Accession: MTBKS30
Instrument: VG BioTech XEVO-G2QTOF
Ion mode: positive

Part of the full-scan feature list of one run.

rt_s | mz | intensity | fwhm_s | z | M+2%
399 | 486.284 | 7.6e2 | 2 | - | -
400 | 471.274 | 9.5e2 | 2 | - | -
400 | 488.301 | 9.4e2 | 1 | - | -
400 | 486.288 | 7.8e2 | 2 | - | -
400 | 551.230 | 5.5e2 | 2 | - | -
401 | 265.156 | 7.6e2 | 2 | 1 | -
401 | 285.183 | 5.1e2 | 4 | - | -
402 | 469.259 | 1.1e3 | 3 | - | -
402 | 488.273 | 8.5e2 | 3 | - | -
402 | 794.431 | 7.2e2 | 2 | - | -
402 | 203.181 | 5.0e2 | 1 | - | -
402 | 532.326 | 1.4e3 | 3 | - | -
402 | 1497.697 | 6.1e2 | 1 | - | -
403 | 1498.763 | 1.1e3 | 1 | - | -
403 | 425.296 | 1.6e3 | 2 | - | -
403 | 488.280 | 7.1e2 | 1 | - | -
403 | 671.342 | 6.9e2 | 3 | - | -
403 | 777.344 | 8.7e2 | 1 | - | -
403 | 777.826 | 5.7e2 | 1 | - | -
403 | 387.266 | 5.3e2 | 2 | - | -
403 | 483.311 | 4.9e2 | 1 | - | -
403 | 788.329 | 8.5e2 | 3 | 1 | -
403 | 778.336 | 7.1e2 | 2 | - | -
403 | 1498.743 | 1.3e3 | 2 | 1 | -
403 | 451.244 | 1.1e3 | 3 | - | -
403 | 273.221 | 9.5e2 | 3 | - | -
404 | 1497.773 | 7.4e2 | 1 | - | -
404 | 777.838 | 5.7e2 | 3 | - | -
404 | 525.222 | 5.3e2 | 1 | 1 | -
404 | 1499.727 | 4.8e2 | 1 | - | -
405 | 451.242 | 1.0e3 | 1 | - | -
405 | 751.380 | 7.4e2 | 1 | - | -
405 | 470.264 | 5.1e2 | 1 | - | -
405 | 111.020 | 1.6e3 | 29 | - | -
405 | 788.340 | 6.4e2 | 1 | - | -
405 | 158.003 | 5.4e2 | 7 | - | -
405 | 485.260 | 7.7e2 | 1 | - | -
405 | 487.276 | 7.1e2 | 2 | - | -
407 | 432.227 | 1.2e3 | 4 | - | -
407 | 231.050 | 1.0e3 | 3 | - | -
407 | 151.148 | 9.4e2 | 4 | - | -
407 | 127.038 | 7.5e2 | 3 | - | -
407 | 970.525 | 6.6e2 | 1 | - | -
407 | 1006.531 | 1.2e3 | 3 | - | -
407 | 249.060 | 6.9e2 | 2 | - | -
407 | 291.603 | 4.8e2 | 3 | 2 | -
407 | 970.502 | 8.1e2 | 3 | 1 | -
407 | 541.216 | 5.5e2 | 3 | 1 | -
407 | 203.179 | 1.6e3 | 4 | 1 | -
407 | 438.276 | 8.6e2 | 0 | - | -
407 | 541.224 | 8.0e2 | 2 | 1 | -
407 | 105.017 | 5.7e2 | 3 | - | -
407 | 487.255 | 5.0e2 | 2 | - | -
407 | 290.087 | 9.7e2 | 3 | - | -
407 | 1006.562 | 5.2e2 | 1 | - | -
408 | 509.236 | 6.0e2 | 3 | 1 | -
408 | 263.142 | 5.5e2 | 1 | - | -
408 | 268.177 | 1.2e3 | 5 | - | -
408 | 1006.539 | 8.6e2 | 1 | 1 | -
408 | 211.113 | 5.3e2 | 1 | - | -
408 | 424.288 | 6.6e2 | 1 | - | -
408 | 441.302 | 7.0e2 | 2 | - | -
408 | 1101.580 | 6.1e2 | 1 | - | -
408 | 420.264 | 5.9e2 | 3 | - | -
408 | 249.060 | 6.3e2 | 1 | - | -
408 | 423.290 | 1.5e3 | 4 | - | -
409 | 470.264 | 6.6e2 | 1 | - | -
409 | 231.048 | 7.2e2 | 1 | - | -
409 | 541.231 | 6.0e2 | 2 | - | -
409 | 112.017 | 7.4e2 | 15 | - | -
409 | 454.269 | 5.8e2 | 2 | - | -
409 | 689.353 | 6.0e2 | 1 | - | -
409 | 436.254 | 5.4e2 | 1 | - | -
409 | 471.275 | 5.9e2 | 5 | - | -
410 | 468.241 | 8.3e2 | 1 | - | -
410 | 269.190 | 1.4e3 | 4 | 1 | -
410 | 600.329 | 5.9e2 | 1 | - | -
410 | 455.279 | 9.7e2 | 2 | - | -
410 | 441.298 | 8.5e2 | 2 | - | -
410 | 419.255 | 1.4e3 | 1 | - | -
410 | 435.251 | 1.7e3 | 6 | - | -
410 | 452.253 | 1.0e3 | 1 | - | -
410 | 490.316 | 6.4e2 | 1 | 1 | -
410 | 424.288 | 5.1e2 | 2 | - | -
410 | 488.304 | 9.5e2 | 2 | - | -
410 | 293.192 | 5.8e2 | 1 | - | -
410 | 436.261 | 5.6e2 | 1 | - | -
410 | 534.346 | 5.0e2 | 2 | - | -
411 | 268.178 | 1.2e3 | 2 | - | -
411 | 455.270 | 6.8e2 | 1 | - | -
411 | 992.566 | 6.8e2 | 1 | 1 | -
411 | 532.334 | 7.6e2 | 1 | - | -
411 | 158.002 | 6.0e2 | 1 | - | -
411 | 438.268 | 1.0e3 | 1 | - | -
411 | 311.199 | 6.3e2 | 3 | - | -
412 | 959.549 | 4.8e2 | 1 | - | -
412 | 284.108 | 6.6e2 | 2 | - | -
412 | 957.511 | 8.4e2 | 1 | - | -
412 | 751.388 | 8.1e2 | 2 | 1 | -
412 | 304.120 | 9.5e2 | 2 | - | -
